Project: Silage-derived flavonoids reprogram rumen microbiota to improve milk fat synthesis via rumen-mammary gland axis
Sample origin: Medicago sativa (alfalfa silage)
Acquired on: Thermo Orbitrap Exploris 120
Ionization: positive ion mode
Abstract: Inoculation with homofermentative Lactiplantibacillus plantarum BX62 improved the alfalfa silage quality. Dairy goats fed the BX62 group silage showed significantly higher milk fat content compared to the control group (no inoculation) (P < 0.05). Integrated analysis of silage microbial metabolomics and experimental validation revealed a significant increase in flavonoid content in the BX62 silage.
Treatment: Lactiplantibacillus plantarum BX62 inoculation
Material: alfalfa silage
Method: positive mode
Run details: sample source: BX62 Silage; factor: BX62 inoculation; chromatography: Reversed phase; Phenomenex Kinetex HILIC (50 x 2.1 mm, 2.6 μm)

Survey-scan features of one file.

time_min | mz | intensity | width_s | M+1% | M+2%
0.52 | 189.007 | 5.4e6 | 8 | - | -
0.52 | 184.082 | 5.4e6 | 9 | - | -
0.52 | 453.154 | 4.5e6 | 5 | 27 | -
0.52 | 102.034 | 2.9e6 | 8 | - | -
0.52 | 94.533 | 2.8e6 | 8 | - | -
0.52 | 219.053 | 2.5e6 | 12 | - | -
0.52 | 91.036 | 2.2e6 | 7 | - | -
0.52 | 485.180 | 2.2e6 | 3 | - | -
0.52 | 83.517 | 2.0e6 | 8 | - | -
0.52 | 85.018 | 1.8e6 | 5 | - | -
0.52 | 484.176 | 1.8e6 | 4 | - | -
0.52 | 188.023 | 1.4e6 | 8 | - | -
0.52 | 189.043 | 7.4e6 | 7 | - | -
0.52 | 97.991 | 7.1e6 | 8 | - | -
0.52 | 518.214 | 4.8e6 | 4 | 43 | 19
0.52 | 170.012 | 3.6e6 | 8 | - | -
0.52 | 85.528 | 2.8e6 | 8 | - | -
0.52 | 167.083 | 2.2e6 | 4 | - | -
0.52 | 185.060 | 1.7e6 | 4 | - | -
0.52 | 132.039 | 1.5e6 | 3 | - | -
0.52 | 94.023 | 1.4e6 | 4 | - | -
0.52 | 216.054 | 1.3e6 | 9 | - | -
0.53 | 82.022 | 5.6e6 | 8 | - | -
0.53 | 293.054 | 2.8e6 | 8 | - | -
0.53 | 342.118 | 2.4e6 | 4 | - | -
0.53 | 354.086 | 2.0e6 | 6 | - | -
0.53 | 106.023 | 2.0e6 | 6 | - | -
0.53 | 519.165 | 1.9e6 | 5 | - | -
0.53 | 245.060 | 1.9e6 | 5 | - | -
0.53 | 369.112 | 9.7e6 | 4 | 22 | -
0.53 | 165.051 | 4.7e6 | 9 | - | -
0.53 | 181.028 | 2.6e6 | 7 | - | -
0.53 | 70.514 | 2.2e6 | 9 | - | -
0.53 | 211.039 | 2.1e6 | 8 | - | -
0.53 | 516.139 | 1.5e6 | 6 | - | -
0.53 | 337.069 | 1.5e6 | 5 | - | -
0.54 | 79.018 | 8.9e6 | 8 | - | -
0.54 | 166.076 | 6.9e6 | 5 | - | -
0.54 | 247.049 | 5.1e6 | 11 | - | -
0.54 | 306.082 | 3.3e6 | 7 | 26 | -
